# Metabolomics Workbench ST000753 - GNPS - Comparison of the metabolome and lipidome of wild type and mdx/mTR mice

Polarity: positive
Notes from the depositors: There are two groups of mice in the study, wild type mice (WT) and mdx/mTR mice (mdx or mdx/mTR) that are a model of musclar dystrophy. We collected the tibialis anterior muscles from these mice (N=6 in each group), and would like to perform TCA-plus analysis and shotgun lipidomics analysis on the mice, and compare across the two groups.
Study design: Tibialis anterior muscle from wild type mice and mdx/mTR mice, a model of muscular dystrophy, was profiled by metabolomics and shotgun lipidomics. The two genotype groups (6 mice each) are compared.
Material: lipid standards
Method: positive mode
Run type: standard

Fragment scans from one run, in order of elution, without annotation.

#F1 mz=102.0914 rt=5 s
minor (5 to 25%) | 60.081
dominant (over 60%) | 60.045 102.089

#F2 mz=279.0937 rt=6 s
trace (up to 5%) | 121.028
minor (5 to 25%) | 205.086
dominant (over 60%) | 149.023

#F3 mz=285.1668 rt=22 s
minor (5 to 25%) | 203.056 201.114 267.223 173.035 249.171 267.159 173.068 268.129 250.099 267.095 267.114
major (25 to 60%) | 229.096 268.145 134.997 142.080 267.189
dominant (over 60%) | 155.026 59.061

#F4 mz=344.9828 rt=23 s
trace (up to 5%) | 180.976
minor (5 to 25%) | 104.992
dominant (over 60%) | 344.985 262.981

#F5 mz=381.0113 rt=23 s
trace (up to 5%) | 186.991 299.084 268.998 217.046
minor (5 to 25%) | 381.012 217.081 217.005
dominant (over 60%) | 299.009 135.002

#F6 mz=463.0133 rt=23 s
trace (up to 5%) | 299.085 402.935 104.991
minor (5 to 25%) | 217.080 217.004 381.087 268.998 186.994
major (25 to 60%) | 463.015
dominant (over 60%) | 299.008 135.002

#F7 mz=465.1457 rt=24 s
minor (5 to 25%) | 186.995 465.148 104.993
dominant (over 60%) | 301.142

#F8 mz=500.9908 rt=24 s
trace (up to 5%) | 337.051 299.014
minor (5 to 25%) | 433.003 104.993 336.985 350.999 172.980
major (25 to 60%) | 186.994 254.982 418.987
dominant (over 60%) | 500.992 268.997

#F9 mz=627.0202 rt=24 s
trace (up to 5%) | 578.894 384.961 301.134
minor (5 to 25%) | 135.003 268.995 381.097 583.018 545.096 433.005 186.992 217.081 484.979 567.004 506.955
major (25 to 60%) | 463.015 545.016
dominant (over 60%) | 627.025 299.008

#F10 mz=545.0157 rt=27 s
minor (5 to 25%) | 269.029 381.057 267.158 501.005 217.079 187.003 409.168 269.000 462.940
major (25 to 60%) | 463.059 135.002 128.949 463.007 484.939 485.108 321.086 482.953
dominant (over 60%) | 299.011

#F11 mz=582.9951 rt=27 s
minor (5 to 25%) | 351.000 515.031 419.099 416.918
major (25 to 60%) | 523.029 539.023 478.962 478.983 433.000 128.953 254.985 409.161 186.997 501.002 493.881 374.956
dominant (over 60%) | 418.986 269.004

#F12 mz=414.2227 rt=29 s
trace (up to 5%) | 255.119 397.282 333.134 271.170
minor (5 to 25%) | 88.112 397.188 209.083 397.304 102.127 353.932
dominant (over 60%) | 301.142

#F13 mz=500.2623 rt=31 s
trace (up to 5%) | 88.112 147.062 369.179 114.091 129.054 440.104
minor (5 to 25%) | 105.070 121.064 267.120
dominant (over 60%) | 387.180 500.265

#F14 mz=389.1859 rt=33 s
trace (up to 5%) | 345.023 122.069 372.324 59.065 147.067 372.222 111.095 119.048 69.033 105.028 93.072
minor (5 to 25%) | 121.063 107.076 263.018 129.058
major (25 to 60%) | 105.072 106.074
dominant (over 60%) | 389.190

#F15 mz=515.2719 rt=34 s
trace (up to 5%) | 100.112 416.223 101.111 87.056 101.071 120.089
minor (5 to 25%) | 129.101
dominant (over 60%) | 409.162

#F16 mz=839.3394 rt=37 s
major (25 to 60%) | 839.347 425.138
dominant (over 60%) | 453.167

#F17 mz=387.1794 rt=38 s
trace (up to 5%) | 281.103 93.070 147.064 119.049 369.163 129.054 69.035
minor (5 to 25%) | 121.065 267.125
dominant (over 60%) | 387.183 105.071

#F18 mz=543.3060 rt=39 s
minor (5 to 25%) | 409.166 87.054 409.150
major (25 to 60%) | 129.103 543.305
dominant (over 60%) | 437.196

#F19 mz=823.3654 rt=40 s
major (25 to 60%) | 823.365 409.161
dominant (over 60%) | 437.194

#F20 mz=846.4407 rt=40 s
trace (up to 5%) | 281.136 135.080
minor (5 to 25%) | 119.085
major (25 to 60%) | 432.239 846.445
dominant (over 60%) | 415.213

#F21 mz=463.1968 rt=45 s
trace (up to 5%) | 342.012 301.140 340.858 341.018 402.941 400.884 430.095 400.860 356.897 446.126 419.182 404.901 380.947 446.222 444.834 298.942
minor (5 to 25%) | 59.063
dominant (over 60%) | 463.199

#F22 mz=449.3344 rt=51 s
trace (up to 5%) | 344.891 388.938 404.968 324.953 389.122 274.904 171.060 171.148 389.197 408.143 389.258 367.246 344.869 238.952 343.010 432.287
major (25 to 60%) | 59.062
dominant (over 60%) | 449.339

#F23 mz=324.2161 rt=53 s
trace (up to 5%) | 307.200 307.221 307.252 289.209 250.143 99.045 307.181 271.203 133.064
minor (5 to 25%) | 149.024 307.239 289.159 279.086 205.084 59.061
major (25 to 60%) | 230.247 279.163
dominant (over 60%) | 324.215

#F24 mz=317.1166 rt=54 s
trace (up to 5%) | 257.181 59.061 239.124 271.201 300.177 282.235 282.256 238.920 231.259 210.990 199.097 154.934 300.224 298.864
minor (5 to 25%) | 257.192 128.954
major (25 to 60%) | 256.965
dominant (over 60%) | 317.116

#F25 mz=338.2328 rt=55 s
trace (up to 5%) | 60.058 246.190 88.115 192.909 321.281 279.151 280.099 130.885 296.948 195.125 303.188
minor (5 to 25%) | 321.265 60.082 60.067 149.022
dominant (over 60%) | 59.062

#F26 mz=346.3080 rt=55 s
minor (5 to 25%) | 329.083 288.248 176.983 288.263 250.999 311.171 286.165 331.211 113.063 297.201 329.196 311.188
major (25 to 60%) | 98.985 59.062 252.993 174.991
dominant (over 60%) | 346.308 329.003

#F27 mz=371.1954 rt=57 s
minor (5 to 25%) | 259.182 166.948 88.113
major (25 to 60%) | 129.054
dominant (over 60%) | 371.192 59.062

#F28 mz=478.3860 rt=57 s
trace (up to 5%) | 168.006 167.990 88.077 59.062
minor (5 to 25%) | 433.183 371.111 230.248 461.269
dominant (over 60%) | 478.387 88.113

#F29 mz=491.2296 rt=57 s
trace (up to 5%) | 402.961 324.962 489.674 213.098 169.083
minor (5 to 25%) | 59.062 431.003
dominant (over 60%) | 491.229

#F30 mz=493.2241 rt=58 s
trace (up to 5%) | 386.940 217.051 328.847 475.300 433.294 60.063 175.109 215.121
minor (5 to 25%) | 59.065 351.125 476.276
dominant (over 60%) | 493.226

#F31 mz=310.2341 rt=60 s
trace (up to 5%) | 101.058 275.210 237.118 250.177 209.114 217.150 265.186 88.115 177.090 292.197 293.249 251.113 237.110
minor (5 to 25%) | 293.203 149.023 205.085
major (25 to 60%) | 293.172
dominant (over 60%) | 310.235

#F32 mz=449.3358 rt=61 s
trace (up to 5%) | 344.892 431.287 88.113 171.070 171.148 432.380 284.930
minor (5 to 25%) | 301.141
major (25 to 60%) | 59.063
dominant (over 60%) | 449.337

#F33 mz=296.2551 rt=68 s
trace (up to 5%) | 121.028
minor (5 to 25%) | 279.158 296.256 205.085
dominant (over 60%) | 149.023

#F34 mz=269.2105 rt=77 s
minor (5 to 25%) | 227.140 157.098 186.991
major (25 to 60%) | 251.195 215.174 187.146 149.135
dominant (over 60%) | 166.954

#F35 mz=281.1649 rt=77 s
trace (up to 5%) | 121.025 122.032 123.034 205.083 94.040
minor (5 to 25%) | 206.086
major (25 to 60%) | 149.023 281.166 207.091
dominant (over 60%) | 151.028 150.026

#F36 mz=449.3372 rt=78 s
minor (5 to 25%) | 59.078
dominant (over 60%) | 59.064

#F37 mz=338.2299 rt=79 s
trace (up to 5%) | 233.154 280.096 149.031
minor (5 to 25%) | 60.065 60.082 321.189 279.112 202.046 88.113 279.149 279.169
dominant (over 60%) | 59.062

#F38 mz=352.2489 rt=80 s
trace (up to 5%) | 299.283
minor (5 to 25%) | 279.090 335.164 59.064
dominant (over 60%) | 74.098 352.249

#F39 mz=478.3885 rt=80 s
minor (5 to 25%) | 461.297 443.257
major (25 to 60%) | 478.388 200.240
dominant (over 60%) | 88.113

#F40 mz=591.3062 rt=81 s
trace (up to 5%) | 556.367 177.111 133.089 531.210 248.205 291.227 292.240 447.260 147.084 89.059 102.126 369.167 292.233 274.223
minor (5 to 25%) | 574.408 59.063
dominant (over 60%) | 591.305

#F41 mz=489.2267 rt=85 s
trace (up to 5%) | 409.369 119.046 392.333 385.004 301.149 429.046 297.017 249.115 280.874 454.361 426.885 392.351 203.105 351.131
minor (5 to 25%) | 105.071 369.162 383.152
dominant (over 60%) | 489.226

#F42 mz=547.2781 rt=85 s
trace (up to 5%) | 404.232 530.396 530.261 291.232 269.206 292.234 133.084 165.091 209.116 119.083 487.109 269.139
minor (5 to 25%) | 59.062 530.369
dominant (over 60%) | 547.281

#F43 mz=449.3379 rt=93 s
trace (up to 5%) | 389.041 171.152 282.942 404.943 88.112 343.231 225.120 431.239 171.108
major (25 to 60%) | 59.063
dominant (over 60%) | 449.338

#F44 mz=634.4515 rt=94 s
trace (up to 5%) | 491.289 335.254 291.230 88.110 177.113 247.214 574.385 133.083 529.381 89.060 343.217 209.119 574.161 317.250 537.421 221.144
minor (5 to 25%) | 617.431
dominant (over 60%) | 634.449

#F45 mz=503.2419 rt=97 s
trace (up to 5%) | 486.341 249.111 486.359 301.143 133.063 323.231 119.048 459.164 221.144 88.113 369.168 225.123 383.151 293.095
minor (5 to 25%) | 119.085 105.071 383.181
dominant (over 60%) | 503.241

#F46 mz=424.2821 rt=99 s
trace (up to 5%) | 407.340
minor (5 to 25%) | 253.252
major (25 to 60%) | 424.283 155.009
dominant (over 60%) | 407.255

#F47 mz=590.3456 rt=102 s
trace (up to 5%) | 291.234 510.438 247.210 530.196 503.241 133.087 493.403 177.115 335.263 427.297 89.061 532.332 447.257
minor (5 to 25%) | 88.113 573.399
dominant (over 60%) | 590.347

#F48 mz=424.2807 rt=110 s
trace (up to 5%) | 323.230 98.985 89.060 133.085
minor (5 to 25%) | 407.338 253.252 239.152
major (25 to 60%) | 424.283 155.009
dominant (over 60%) | 407.255

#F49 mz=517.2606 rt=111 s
trace (up to 5%) | 392.911 457.279 239.124 239.088 133.063 328.301 263.134 307.124 223.153 458.296 249.110 301.146 455.000 105.071 472.967 457.143
minor (5 to 25%) | 119.086
dominant (over 60%) | 517.256

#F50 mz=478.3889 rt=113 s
trace (up to 5%) | 461.242 461.277 167.992 301.149
minor (5 to 25%) | 460.243 88.077
dominant (over 60%) | 88.113 478.386

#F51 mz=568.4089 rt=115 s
minor (5 to 25%) | 568.409 184.073 492.344
dominant (over 60%) | 510.356

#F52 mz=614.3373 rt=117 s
trace (up to 5%) | 104.107 336.131
minor (5 to 25%) | 451.220 554.315
major (25 to 60%) | 473.262
dominant (over 60%) | 532.336 614.338

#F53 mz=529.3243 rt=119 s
trace (up to 5%) | 327.293 433.205 492.282 445.215 162.946 489.226 184.074 433.287 86.098 433.263 445.189 222.018 527.641 490.791
minor (5 to 25%) | 492.348 104.107 499.795
dominant (over 60%) | 529.328

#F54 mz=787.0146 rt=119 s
minor (5 to 25%) | 473.261
major (25 to 60%) | 787.009
dominant (over 60%) | 532.337

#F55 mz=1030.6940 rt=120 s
trace (up to 5%) | 510.356 532.334 776.000 524.376 473.252 613.462 532.356 1027.400
minor (5 to 25%) | 1019.705
dominant (over 60%) | 1030.685

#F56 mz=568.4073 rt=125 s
trace (up to 5%) | 104.107
minor (5 to 25%) | 568.408 184.072 492.344
dominant (over 60%) | 510.355

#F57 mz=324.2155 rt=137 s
trace (up to 5%) | 307.210 289.160 115.073 289.201 223.098 113.058 220.964 307.175 271.160 283.119 271.199 268.209 266.216
minor (5 to 25%) | 205.086 307.257
major (25 to 60%) | 279.158 149.022
dominant (over 60%) | 324.218

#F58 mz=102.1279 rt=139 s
trace (up to 5%) | 58.067
minor (5 to 25%) | 60.084
dominant (over 60%) | 60.047 102.129

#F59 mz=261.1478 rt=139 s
trace (up to 5%) | 99.975
minor (5 to 25%) | 201.055 141.003 159.026
major (25 to 60%) | 261.150 160.039 159.998 244.181
dominant (over 60%) | 98.975 158.992

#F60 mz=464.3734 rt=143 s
trace (up to 5%) | 447.119 171.134 341.010 88.113 429.089 149.024 343.016 447.337 223.064 447.269 391.291 431.078 429.327 423.335 447.364 447.249
major (25 to 60%) | 74.098
dominant (over 60%) | 464.372

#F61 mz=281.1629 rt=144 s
trace (up to 5%) | 205.082 121.028 122.034 123.033
minor (5 to 25%) | 207.090 206.089
major (25 to 60%) | 149.023 281.165
dominant (over 60%) | 151.027 150.026

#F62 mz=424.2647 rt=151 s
trace (up to 5%) | 407.246 225.125 149.023 133.087 164.985 407.295 389.269 295.121 383.250 89.060 251.143
minor (5 to 25%) | 407.341 239.148 323.228 301.158 105.071 182.994
dominant (over 60%) | 424.267

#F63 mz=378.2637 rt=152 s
trace (up to 5%) | 88.114 296.189 181.083
minor (5 to 25%) | 257.960 83.087 361.326 256.962 343.218 361.308 171.100
dominant (over 60%) | 100.111 378.266

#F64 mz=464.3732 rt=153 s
trace (up to 5%) | 88.112 102.130 279.159 447.324 302.146 149.019 447.100 404.012 171.132
minor (5 to 25%) | 447.114
major (25 to 60%) | 74.098
dominant (over 60%) | 464.373

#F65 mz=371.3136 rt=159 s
trace (up to 5%) | 228.138
minor (5 to 25%) | 101.058 241.176 268.974 88.113 354.341 249.037 83.046 353.230 55.057 57.074 310.299
major (25 to 60%) | 111.045 259.191 147.065
dominant (over 60%) | 371.318 129.054 59.063

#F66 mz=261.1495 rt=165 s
minor (5 to 25%) | 59.061 160.105 98.984 181.132 158.996
major (25 to 60%) | 220.079 201.072 159.031 140.000
dominant (over 60%) | 160.002 98.978

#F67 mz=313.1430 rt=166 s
trace (up to 5%) | 271.941 271.153 193.139 257.198 121.031 179.109 168.099
minor (5 to 25%) | 239.066
major (25 to 60%) | 205.086
dominant (over 60%) | 149.022 91.055 313.141

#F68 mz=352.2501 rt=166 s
trace (up to 5%) | 88.118
minor (5 to 25%) | 59.063
dominant (over 60%) | 74.098

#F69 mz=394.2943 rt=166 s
trace (up to 5%) | 59.062 377.293 170.053 282.178 150.033 88.112 263.154 88.118 71.088
minor (5 to 25%) | 151.029 169.039 149.025 195.117 150.024 152.027 377.334 116.147
dominant (over 60%) | 394.299

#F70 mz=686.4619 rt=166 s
trace (up to 5%) | 408.304 113.134
minor (5 to 25%) | 167.032 205.087 261.147
major (25 to 60%) | 279.160 149.023
dominant (over 60%) | 391.283

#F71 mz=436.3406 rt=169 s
trace (up to 5%) | 261.043 261.148 217.053 401.318 395.096 88.115 113.131 195.120 355.316 419.253
minor (5 to 25%) | 377.125 419.311 279.159 167.034 419.371
major (25 to 60%) | 391.283 149.022
dominant (over 60%) | 436.342

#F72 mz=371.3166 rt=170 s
minor (5 to 25%) | 111.043 266.983 241.174 101.058 268.257 355.060 147.063 241.190 166.951 83.048 71.088 55.061 308.971 259.178
major (25 to 60%) | 59.063 268.973 259.189
dominant (over 60%) | 129.053

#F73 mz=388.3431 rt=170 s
trace (up to 5%) | 71.088 371.242 241.195
minor (5 to 25%) | 388.341 259.190 147.065 241.178 111.044 101.062 371.218
major (25 to 60%) | 129.054
dominant (over 60%) | 371.313

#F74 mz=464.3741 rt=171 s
trace (up to 5%) | 207.038 171.138 429.092 343.015 88.119 74.064 341.028 423.330 404.295
minor (5 to 25%) | 447.098 223.064 391.285
major (25 to 60%) | 74.098
dominant (over 60%) | 464.372
